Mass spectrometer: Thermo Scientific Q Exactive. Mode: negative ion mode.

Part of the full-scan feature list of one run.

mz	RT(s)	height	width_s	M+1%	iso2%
240.996	603	4.0e4	21	-	-
121.072	603	3.8e4	43	-	-
196.025	604	1.4e5	42	-	-
139.087	604	6.3e4	14	-	-
152.995	604	6.0e4	9	-	-
278.000	604	3.8e4	25	-	-
172.957	606	3.6e5	52	-	-
109.040	606	3.3e5	56	-	-
95.025	606	2.4e5	158	-	-
196.994	606	1.8e5	21	-	-
283.028	606	7.7e4	16	-	-
227.058	606	7.2e4	21	-	-
232.979	606	6.8e4	42	-	-
189.041	606	6.6e4	23	-	-
150.948	606	5.7e4	27	-	-
105.979	606	4.8e4	30	-	-
192.030	606	4.7e4	21	-	-
154.947	607	2.0e5	41	-	-
132.982	607	1.1e5	30	-	-
124.984	607	1.0e5	17	-	-
190.026	607	8.5e4	31	-	-
221.030	607	6.7e4	14	-	-
99.009	607	6.7e4	64	-	-
256.995	607	6.6e4	13	-	-
236.992	607	5.4e4	23	-	-
122.024	607	5.2e4	6	-	-
219.007	607	4.5e4	21	-	-
180.926	607	4.2e4	14	-	-
173.957	607	4.0e4	21	-	-
135.971	609	3.2e5	54	-	-
87.020	609	1.7e5	35	-	-
85.999	609	1.0e5	145	-	-
161.035	609	9.4e4	45	-	-
223.020	609	8.5e4	23	-	-
200.023	609	8.5e4	23	-	-
137.024	609	7.8e4	119	-	-
299.006	609	7.5e4	14	-	-
88.998	609	5.6e4	21	-	-
164.035	609	4.6e4	25	-	-
145.040	609	4.5e4	44	-	-
130.069	610	1.4e5	15	-	-
89.051	610	6.4e4	21	-	-
91.031	610	6.3e4	8	-	-
174.056	610	5.7e4	22	-	-
165.022	610	5.0e4	16	-	-
183.004	610	4.4e4	30	-	-
168.066	611	3.5e5	29	-	-
123.048	611	1.5e5	28	-	-
219.077	611	1.5e5	22	-	-
176.981	611	8.9e4	53	-	-
267.090	611	7.4e4	15	-	-
122.025	611	6.4e4	6	-	-
74.024	613	1.5e5	22	-	-
150.056	613	1.5e5	31	-	-
254.075	613	8.3e4	8	-	-
254.143	613	7.2e4	19	-	-
328.069	613	6.9e4	20	-	-
214.083	613	6.7e4	15	-	-
162.019	613	6.6e4	31	-	-
226.801	613	6.1e4	21	-	-
312.037	613	4.8e4	11	-	-
145.098	613	4.1e4	27	-	-
130.070	614	3.7e5	7	13	-
130.064	614	2.5e5	10	-	-
338.164	614	2.1e5	12	11	-
215.065	614	2.0e5	17	-	-
130.109	614	2.0e5	14	-	-
228.064	614	1.4e5	18	-	-
120.016	614	1.4e5	62	-	-
314.155	614	1.3e5	17	-	-
235.072	614	1.2e5	17	-	-
265.074	614	1.2e5	35	-	-
130.058	614	1.2e5	14	-	-
88.004	614	1.0e5	38	-	-
130.120	614	8.4e4	10	-	-
131.034	614	5.1e4	35	-	-
130.053	614	4.8e4	21	-	-
217.836	614	4.5e4	13	-	-
172.097	614	4.2e4	28	-	-
134.866	616	4.3e5	19	-	-
343.172	616	4.0e5	14	14	-
336.148	616	2.5e5	17	-	-
414.246	616	1.9e5	11	14	-
269.121	616	1.7e5	17	16	-
169.833	616	1.3e5	10	-	-
167.836	616	1.3e5	12	-	-
214.069	616	1.2e5	19	-	-
448.196	616	1.2e5	10	-	-
299.137	616	1.1e5	11	-	-
136.861	616	9.5e4	21	-	-
157.872	616	9.2e4	10	-	-
222.021	616	8.6e4	14	-	-
423.286	616	8.5e4	14	-	-
441.152	616	8.0e4	11	-	-
379.118	616	7.6e4	7	-	-
180.037	616	7.0e4	10	-	-
399.142	616	6.7e4	11	-	-
125.097	616	6.5e4	18	-	-
192.104	616	5.8e4	15	-	-
252.108	616	5.3e4	15	-	-
181.035	616	4.9e4	20	-	-
188.046	617	3.7e5	15	-	-
359.150	617	3.3e5	14	17	-
136.863	617	3.2e5	22	-	-
131.042	617	2.9e5	8	-	-
306.049	617	2.9e5	18	-	-
246.066	617	2.7e5	21	-	-
286.088	617	2.0e5	18	-	-
204.055	617	1.9e5	21	-	-
430.223	617	1.8e5	10	-	-
233.056	617	1.7e5	19	-	-
308.044	617	1.6e5	10	-	-
224.803	617	1.5e5	22	-	-
377.122	617	1.5e5	15	-	-
227.075	617	1.3e5	15	-	-
365.166	617	1.3e5	12	-	-
294.093	617	1.2e5	21	-	-
151.040	617	1.0e5	206	-	-
323.156	617	9.9e4	10	-	-
273.099	617	7.9e4	12	-	-
264.032	617	7.2e4	17	-	-
251.161	617	6.8e4	12	-	-
436.240	617	5.9e4	10	-	-
327.181	617	5.7e4	15	-	-
131.138	618	2.8e5	21	-	-
170.079	618	2.7e5	19	-	-
219.020	618	2.3e5	12	-	-
251.111	618	7.5e4	11	-	-
212.834	618	6.9e4	11	-	-
352.213	618	5.9e4	19	-	-
317.139	620	2.1e5	14	-	-
252.083	620	1.5e5	21	-	-
221.018	620	1.2e5	8	-	-
157.087	620	1.1e5	147	-	-
120.020	620	8.9e4	56	-	-
425.175	620	8.6e4	18	-	-
131.079	620	6.0e4	11	-	-
355.093	620	6.0e4	15	-	-
167.071	620	5.8e4	22	-	-
159.066	620	5.7e4	46	-	-
220.146	620	5.7e4	17	-	-
309.170	620	4.6e4	18	-	-
131.035	620	4.6e4	7	-	-
93.046	621	3.1e5	12	-	-
146.045	621	2.6e5	10	-	-
155.874	621	1.5e5	59	-	-
251.115	621	1.4e5	17	-	-
221.154	621	1.3e5	19	-	-
270.119	621	1.3e5	14	-	-
192.958	621	1.1e5	49	-	-
225.169	621	8.6e4	18	-	-
288.085	621	8.3e4	15	-	-
354.102	621	8.2e4	13	-	-
144.066	621	7.1e4	29	-	-
74.023	621	6.5e4	24	-	-
512.225	621	6.2e4	11	-	-
185.118	621	4.7e4	198	-	-
221.800	621	4.6e4	6	-	-
116.972	623	2.9e5	97	-	-
121.014	623	1.2e5	49	-	-
118.969	623	9.0e4	97	-	-
307.052	623	6.1e4	10	-	-
156.965	623	5.9e4	91	-	-
129.893	623	5.9e4	6	-	-
156.005	623	5.4e4	42	-	-
150.019	623	5.3e4	10	-	-
127.040	623	4.1e4	51	-	-
118.051	623	3.8e4	46	-	-
77.015	624	2.6e5	24	-	-
102.019	624	8.5e4	8	-	-
198.954	624	6.1e4	21	-	-
227.986	624	5.8e4	10	-	-
180.926	624	5.6e4	7	-	-
127.076	624	3.9e4	32	-	-
149.968	624	3.9e4	21	-	-
153.922	624	3.8e4	24	-	-
128.072	625	2.8e5	52	-	-
147.946	625	2.3e5	91	-	-
121.944	625	2.3e5	220	-	-
146.908	625	2.2e5	58	-	-
149.944	625	1.0e5	29	-	-
180.041	625	6.8e4	36	-	-
370.079	625	5.3e4	8	-	-
108.937	625	4.9e4	31	-	-
214.832	625	4.5e4	17	-	-
130.104	627	2.3e5	8	-	-
148.906	627	1.1e5	29	-	-
215.014	627	7.6e4	15	-	-
84.009	627	4.9e4	14	-	-
123.020	627	4.0e4	20	-	-
117.019	628	2.5e5	76	-	-
77.015	628	2.3e5	14	-	-
204.970	628	8.2e4	65	-	-
131.071	628	6.7e4	47	-	-
158.126	628	6.5e4	56	-	-
246.981	628	6.0e4	58	-	-
162.960	628	5.0e4	80	-	-
90.971	629	1.1e5	35	-	-
101.981	629	5.8e4	82	-	-
112.040	629	5.3e4	24	-	-
